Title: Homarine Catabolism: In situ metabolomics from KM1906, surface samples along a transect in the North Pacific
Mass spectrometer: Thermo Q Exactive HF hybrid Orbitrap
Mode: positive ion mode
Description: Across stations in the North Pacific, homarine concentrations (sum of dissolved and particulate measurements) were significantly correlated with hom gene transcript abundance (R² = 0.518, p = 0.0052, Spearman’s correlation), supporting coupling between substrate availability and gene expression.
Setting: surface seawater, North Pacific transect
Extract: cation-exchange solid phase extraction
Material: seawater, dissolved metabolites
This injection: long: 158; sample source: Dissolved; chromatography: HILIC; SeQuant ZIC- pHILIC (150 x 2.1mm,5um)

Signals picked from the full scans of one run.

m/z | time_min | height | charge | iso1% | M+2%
148.097 | 2.90 | 1.8e4 | - | - | -
186.149 | 2.90 | 1.8e4 | - | - | -
121.059 | 2.90 | 1.6e4 | - | - | -
131.075 | 2.91 | 8.0e4 | - | - | -
176.071 | 2.91 | 2.3e4 | - | - | -
141.983 | 2.91 | 1.8e4 | - | - | -
175.108 | 2.91 | 1.7e4 | - | - | -
401.887 | 2.91 | 1.6e4 | - | - | -
128.064 | 2.93 | 2.0e4 | - | - | -
322.910 | 2.93 | 2.0e4 | - | - | -
129.067 | 2.95 | 3.1e4 | - | - | -
181.014 | 2.95 | 1.8e4 | - | - | -
113.079 | 2.96 | 1.8e4 | - | - | -
180.982 | 2.96 | 1.8e4 | - | - | -
141.066 | 2.96 | 1.8e4 | - | - | -
227.200 | 2.96 | 1.6e4 | - | - | -
147.076 | 2.98 | 4.0e4 | - | - | -
117.102 | 2.98 | 2.5e4 | - | - | -
262.144 | 2.98 | 2.2e4 | - | - | -
131.090 | 2.99 | 4.8e4 | - | - | -
153.057 | 2.99 | 2.3e4 | - | - | -
339.088 | 2.99 | 2.0e4 | - | - | -
214.984 | 2.99 | 1.8e4 | - | - | -
218.211 | 2.99 | 1.8e4 | - | - | -
205.061 | 2.99 | 1.7e4 | - | - | -
302.305 | 2.99 | 1.6e4 | - | - | -
104.037 | 2.99 | 1.6e4 | - | - | -
156.044 | 3.01 | 2.3e4 | - | - | -
288.113 | 3.01 | 2.1e4 | - | - | -
184.133 | 3.01 | 1.9e4 | - | - | -
221.105 | 3.01 | 1.8e4 | - | - | -
140.011 | 3.01 | 1.7e4 | - | - | -
460.269 | 3.03 | 1.7e4 | - | - | -
396.916 | 3.04 | 3.5e4 | - | - | -
152.128 | 3.04 | 1.6e4 | - | - | -
234.133 | 3.06 | 2.4e4 | - | - | -
204.123 | 3.06 | 1.8e4 | - | - | -
186.196 | 3.07 | 3.5e4 | - | - | -
105.070 | 3.07 | 1.9e4 | - | - | -
264.159 | 3.07 | 1.8e4 | - | - | -
249.185 | 3.07 | 1.6e4 | - | - | -
193.095 | 3.09 | 2.2e4 | - | - | -
278.211 | 3.09 | 1.9e4 | - | - | -
153.066 | 3.10 | 3.0e4 | - | - | -
141.066 | 3.10 | 2.0e4 | - | - | -
178.050 | 3.10 | 1.9e4 | - | - | -
194.997 | 3.10 | 1.7e4 | - | - | -
475.297 | 3.12 | 2.6e4 | - | - | -
203.139 | 3.12 | 2.3e4 | - | - | -
154.123 | 3.12 | 2.0e4 | - | - | -
242.045 | 3.12 | 1.7e4 | - | - | -
155.081 | 3.13 | 2.2e4 | - | - | -
182.081 | 3.13 | 2.0e4 | - | - | -
87.045 | 3.13 | 1.7e4 | - | - | -
126.066 | 3.15 | 3.1e4 | - | - | -
115.076 | 3.15 | 2.1e4 | - | - | -
126.074 | 3.15 | 1.6e4 | - | - | -
96.056 | 3.16 | 3.6e4 | - | - | -
134.096 | 3.16 | 2.0e4 | - | - | -
162.055 | 3.18 | 4.6e4 | - | - | -
101.071 | 3.18 | 3.5e4 | - | - | -
148.050 | 3.18 | 2.7e4 | - | - | -
265.061 | 3.18 | 2.6e4 | - | - | -
169.097 | 3.18 | 2.1e4 | - | - | -
108.045 | 3.18 | 2.0e4 | - | - | -
208.934 | 3.18 | 1.7e4 | - | - | -
137.057 | 3.20 | 2.6e4 | - | - | -
680.480 | 3.20 | 2.4e4 | - | - | -
143.082 | 3.20 | 2.3e4 | - | - | -
100.040 | 3.20 | 2.0e4 | - | - | -
120.081 | 3.20 | 1.7e4 | - | - | -
106.065 | 3.21 | 2.6e4 | - | - | -
174.066 | 3.21 | 2.0e4 | - | - | -
129.091 | 3.21 | 1.7e4 | - | - | -
164.070 | 3.21 | 1.7e4 | - | - | -
85.051 | 3.23 | 3.4e4 | - | - | -
151.050 | 3.23 | 3.0e4 | - | - | -
144.081 | 3.23 | 2.4e4 | - | - | -
156.991 | 3.23 | 2.3e4 | - | - | -
89.060 | 3.23 | 2.2e4 | - | - | -
113.071 | 3.26 | 2.7e4 | - | - | -
227.293 | 3.26 | 1.7e4 | - | - | -
141.038 | 3.29 | 4.5e4 | - | - | -
171.055 | 3.29 | 2.2e4 | - | - | -
273.253 | 3.29 | 2.0e4 | - | - | -
185.154 | 3.29 | 1.8e4 | - | - | -
213.113 | 3.29 | 1.7e4 | - | - | -
185.092 | 3.31 | 3.0e4 | - | - | -
170.154 | 3.32 | 2.0e4 | - | - | -
140.082 | 3.32 | 1.8e4 | - | - | -
105.045 | 3.34 | 4.1e4 | - | - | -
339.088 | 3.34 | 2.1e4 | - | - | -
304.285 | 3.34 | 1.7e4 | - | - | -
202.144 | 3.34 | 1.6e4 | - | - | -
230.064 | 3.34 | 1.6e4 | - | - | -
243.207 | 3.35 | 2.2e4 | - | - | -
189.148 | 3.35 | 1.8e4 | - | - | -
208.108 | 3.35 | 1.6e4 | - | - | -
318.300 | 3.35 | 1.6e4 | - | - | -
186.066 | 3.37 | 5.3e4 | - | - | -
